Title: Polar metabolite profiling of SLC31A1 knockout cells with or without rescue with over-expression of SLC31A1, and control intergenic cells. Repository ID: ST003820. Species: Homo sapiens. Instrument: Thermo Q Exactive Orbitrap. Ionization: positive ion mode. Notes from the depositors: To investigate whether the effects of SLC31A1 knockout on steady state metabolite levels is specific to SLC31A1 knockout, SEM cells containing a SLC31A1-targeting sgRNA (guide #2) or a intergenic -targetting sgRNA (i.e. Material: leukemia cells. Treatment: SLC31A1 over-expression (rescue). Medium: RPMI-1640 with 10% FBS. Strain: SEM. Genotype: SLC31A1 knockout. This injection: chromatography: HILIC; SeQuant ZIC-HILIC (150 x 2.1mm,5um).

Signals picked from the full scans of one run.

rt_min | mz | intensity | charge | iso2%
0.16 | 144.982 | 1.5e7 | 1 | 45
0.44 | 85.076 | 4.9e6 | - | -
0.59 | 85.076 | 8.3e6 | - | -
0.76 | 112.087 | 7.4e6 | - | -
0.79 | 85.076 | 6.3e6 | - | -
0.91 | 126.103 | 3.5e6 | 1 | -
1.01 | 85.076 | 1.1e7 | - | -
1.17 | 112.087 | 1.7e7 | 1 | -
1.17 | 73.076 | 1.3e7 | 1 | -
1.17 | 137.082 | 6.2e6 | 1 | -
1.17 | 151.098 | 5.0e6 | 1 | -
1.17 | 140.082 | 4.7e6 | 1 | -
1.17 | 163.098 | 3.1e6 | - | -
1.17 | 154.097 | 2.9e6 | 1 | -
1.17 | 179.093 | 2.9e6 | - | -
1.17 | 193.108 | 2.5e6 | - | -
1.23 | 103.087 | 6.0e6 | - | -
1.26 | 98.071 | 9.8e6 | - | -
1.55 | 84.507 | 2.6e6 | - | -
1.58 | 904.590 | 6.2e6 | 1 | -
1.58 | 902.394 | 5.2e6 | 1 | 19
1.58 | 836.545 | 4.6e6 | 1 | -
1.58 | 838.560 | 4.2e6 | 1 | -
1.58 | 885.367 | 2.6e6 | 1 | -
1.61 | 838.630 | 6.8e6 | - | -
1.61 | 792.554 | 6.8e6 | 1 | -
1.61 | 627.534 | 5.9e6 | 1 | -
1.61 | 84.620 | 4.2e6 | - | -
1.61 | 805.557 | 2.6e6 | - | -
1.61 | 663.454 | 2.5e6 | - | -
1.63 | 856.584 | 6.3e6 | 1 | -
1.63 | 854.568 | 4.9e6 | 1 | -
1.63 | 83.061 | 3.1e6 | - | -
1.66 | 391.284 | 1.6e7 | 1 | -
1.66 | 794.605 | 1.1e7 | 1 | -
1.66 | 85.076 | 1.0e7 | - | -
1.66 | 768.590 | 8.2e6 | 1 | -
1.66 | 124.087 | 8.0e6 | - | -
1.66 | 766.573 | 5.2e6 | 1 | -
1.66 | 87.398 | 4.7e6 | - | -
1.66 | 98.071 | 4.7e6 | - | -
1.66 | 830.568 | 3.6e6 | 1 | -
1.66 | 149.023 | 3.4e6 | - | -
1.66 | 748.525 | 3.1e6 | 1 | -
1.66 | 610.184 | 2.8e6 | 1 | -
1.69 | 786.600 | 1.8e8 | 1 | -
1.69 | 732.553 | 1.3e8 | 1 | -
1.69 | 758.569 | 7.7e7 | 1 | -
1.69 | 808.584 | 6.5e7 | 1 | -
1.69 | 810.600 | 6.4e7 | 1 | -
1.69 | 784.584 | 4.3e7 | 1 | -
1.69 | 806.569 | 4.1e7 | 1 | -
1.69 | 834.600 | 3.9e7 | 1 | -
1.69 | 782.569 | 3.6e7 | 1 | -
1.69 | 832.585 | 3.5e7 | 1 | -
1.69 | 706.538 | 3.0e7 | 1 | -
1.69 | 746.569 | 2.7e7 | 1 | -
1.69 | 772.584 | 1.4e7 | - | -
1.69 | 730.538 | 1.3e7 | 1 | -
1.69 | 744.553 | 1.2e7 | 1 | -
1.69 | 780.554 | 1.2e7 | 1 | -
1.69 | 184.073 | 1.1e7 | 1 | -
1.69 | 756.553 | 8.5e6 | 1 | -
1.69 | 766.536 | 8.2e6 | 1 | -
1.69 | 87.399 | 6.6e6 | - | -
1.69 | 792.590 | 5.8e6 | 1 | -
1.69 | 81.394 | 4.8e6 | - | -
1.69 | 820.620 | 4.3e6 | 1 | -
1.69 | 804.554 | 4.3e6 | - | -
1.69 | 720.552 | 4.2e6 | - | -
1.69 | 770.604 | 4.0e6 | 1 | -
1.69 | 858.599 | 4.0e6 | 1 | -
1.69 | 816.643 | 3.8e6 | - | -
1.69 | 722.507 | 3.8e6 | 1 | -
1.69 | 678.475 | 3.7e6 | 1 | 38
1.69 | 81.393 | 3.2e6 | - | -
1.69 | 692.558 | 3.2e6 | - | -
1.69 | 87.511 | 3.1e6 | - | -
1.69 | 676.454 | 3.0e6 | 1 | -
1.69 | 778.574 | 2.8e6 | - | -
1.69 | 684.203 | 2.8e6 | 1 | 47
1.69 | 634.452 | 2.8e6 | 1 | -
1.69 | 125.000 | 2.7e6 | - | -
1.69 | 84.285 | 2.7e6 | - | -
1.69 | 700.572 | 2.6e6 | - | -
1.71 | 760.584 | 3.0e8 | 1 | 14
1.71 | 812.614 | 2.7e7 | 1 | -
1.71 | 768.553 | 1.3e7 | 1 | -
1.71 | 84.509 | 1.1e7 | - | -
1.71 | 399.250 | 1.0e7 | 1 | -
1.71 | 747.609 | 8.7e6 | - | -
1.71 | 84.507 | 7.9e6 | - | -
1.71 | 744.590 | 7.3e6 | 1 | -
1.71 | 84.620 | 5.0e6 | - | -
1.71 | 794.567 | 4.5e6 | - | -
1.71 | 84.619 | 3.6e6 | - | -
1.71 | 860.616 | 3.5e6 | - | -
1.71 | 650.439 | 3.3e6 | 1 | -
1.71 | 862.628 | 3.3e6 | 1 | -
1.71 | 590.426 | 3.1e6 | 1 | -
1.71 | 776.554 | 3.0e6 | - | -
1.71 | 361.222 | 2.8e6 | - | -
1.71 | 690.541 | 2.7e6 | 1 | -
1.71 | 664.528 | 2.6e6 | 1 | -
1.74 | 774.600 | 1.5e7 | 1 | 11
1.74 | 718.574 | 1.4e7 | 1 | -
1.74 | 752.558 | 8.4e6 | 1 | 28
1.74 | 790.563 | 7.5e6 | 1 | -
1.74 | 704.525 | 6.9e6 | 1 | -
1.74 | 87.399 | 6.3e6 | - | -
1.74 | 772.621 | 5.9e6 | 1 | -
1.74 | 750.541 | 5.7e6 | 1 | -
1.74 | 774.637 | 5.6e6 | 1 | 16
1.74 | 724.527 | 5.4e6 | 1 | 23
1.74 | 800.615 | 4.9e6 | 1 | -
1.74 | 796.583 | 3.6e6 | 1 | -
1.74 | 798.599 | 3.4e6 | 1 | -
1.74 | 150.063 | 3.3e6 | - | -
1.74 | 675.543 | 3.1e6 | - | -
1.74 | 105.033 | 2.8e6 | - | -
1.74 | 678.507 | 2.7e6 | 1 | -
1.77 | 788.615 | 1.4e8 | 1 | 13
1.77 | 796.620 | 9.9e6 | 1 | -
1.77 | 773.588 | 7.3e6 | - | -
1.77 | 718.538 | 6.7e6 | 1 | -
1.77 | 87.623 | 4.2e6 | - | -
1.77 | 716.559 | 3.8e6 | - | -
1.77 | 839.634 | 3.6e6 | 1 | -
1.79 | 703.574 | 7.0e7 | 1 | 12
1.79 | 393.286 | 6.5e7 | 1 | 3
1.79 | 376.259 | 2.5e7 | 1 | -
1.79 | 746.605 | 1.9e7 | - | -
1.79 | 814.631 | 1.4e7 | 1 | -
1.79 | 701.557 | 6.4e6 | 1 | -
1.79 | 813.683 | 5.7e6 | 1 | -
1.79 | 421.317 | 5.4e6 | 1 | -
1.79 | 748.579 | 3.8e6 | 1 | -
1.79 | 748.616 | 3.4e6 | 1 | -
1.79 | 708.544 | 3.3e6 | - | -
1.82 | 163.075 | 2.1e7 | 1 | -
1.82 | 343.154 | 9.3e6 | 1 | -
1.82 | 352.160 | 4.8e6 | 1 | -
1.82 | 530.288 | 4.7e6 | 1 | -
1.82 | 474.009 | 3.8e6 | - | -
1.84 | 315.122 | 3.1e7 | 1 | -
1.84 | 366.285 | 2.8e7 | 1 | 3
1.84 | 524.371 | 1.1e7 | 1 | 6
1.87 | 149.060 | 9.1e7 | 1 | -
1.87 | 332.149 | 2.4e7 | 1 | 3
1.90 | 360.180 | 8.2e6 | - | -
1.90 | 320.243 | 6.8e6 | 1 | -
1.90 | 118.065 | 6.2e6 | - | -
1.90 | 311.185 | 5.7e6 | 1 | -
1.90 | 218.138 | 5.2e6 | - | -
1.90 | 522.355 | 5.0e6 | 1 | -
1.90 | 316.212 | 3.3e6 | - | -
1.90 | 106.013 | 2.6e6 | - | -
1.92 | 496.340 | 8.5e6 | 1 | -
1.95 | 228.196 | 7.9e6 | 1 | -
1.95 | 158.154 | 2.5e6 | - | -
1.98 | 264.078 | 1.2e7 | 1 | 31
1.98 | 251.185 | 8.8e6 | 1 | -
1.98 | 152.107 | 5.0e6 | - | -
2.00 | 357.088 | 9.9e6 | 1 | -
2.00 | 202.118 | 6.1e6 | - | -
2.00 | 243.109 | 5.7e6 | - | -
2.00 | 361.183 | 5.4e6 | 1 | -
2.00 | 245.124 | 5.3e6 | 1 | -
2.00 | 327.141 | 4.6e6 | - | -
2.00 | 159.113 | 4.2e6 | - | -
2.00 | 275.135 | 3.1e6 | - | -
2.00 | 520.333 | 2.8e6 | - | -
2.00 | 286.151 | 2.6e6 | - | -
2.00 | 114.037 | 2.5e6 | - | -
2.03 | 335.106 | 5.0e7 | 1 | 6
2.03 | 160.043 | 3.8e7 | 1 | 4
2.03 | 176.070 | 2.0e7 | 1 | -
2.03 | 380.164 | 1.3e7 | 1 | -
2.03 | 297.130 | 7.0e6 | 1 | -
2.03 | 329.157 | 4.9e6 | - | -
2.03 | 359.166 | 3.4e6 | - | -
2.03 | 476.306 | 2.5e6 | - | -
2.06 | 274.201 | 3.4e8 | 1 | 1
2.06 | 170.117 | 1.7e8 | 1 | -
2.06 | 242.175 | 6.6e7 | 1 | 1
2.06 | 301.285 | 5.6e6 | 1 | -
2.06 | 111.080 | 3.4e6 | - | -
2.06 | 159.076 | 3.3e6 | - | -
2.08 | 85.076 | 1.2e7 | - | -
2.08 | 103.087 | 4.9e6 | - | -
2.08 | 413.189 | 4.5e6 | 1 | 49
2.08 | 432.280 | 3.6e6 | - | -
2.08 | 487.224 | 3.4e6 | - | -
2.08 | 309.127 | 3.1e6 | - | -
2.08 | 433.215 | 2.9e6 | - | -
2.11 | 228.159 | 9.3e7 | 1 | -
2.11 | 226.180 | 1.7e7 | 1 | -
2.11 | 213.098 | 1.1e7 | 1 | -
2.11 | 244.191 | 1.1e7 | 1 | -
2.11 | 401.189 | 5.2e6 | - | -
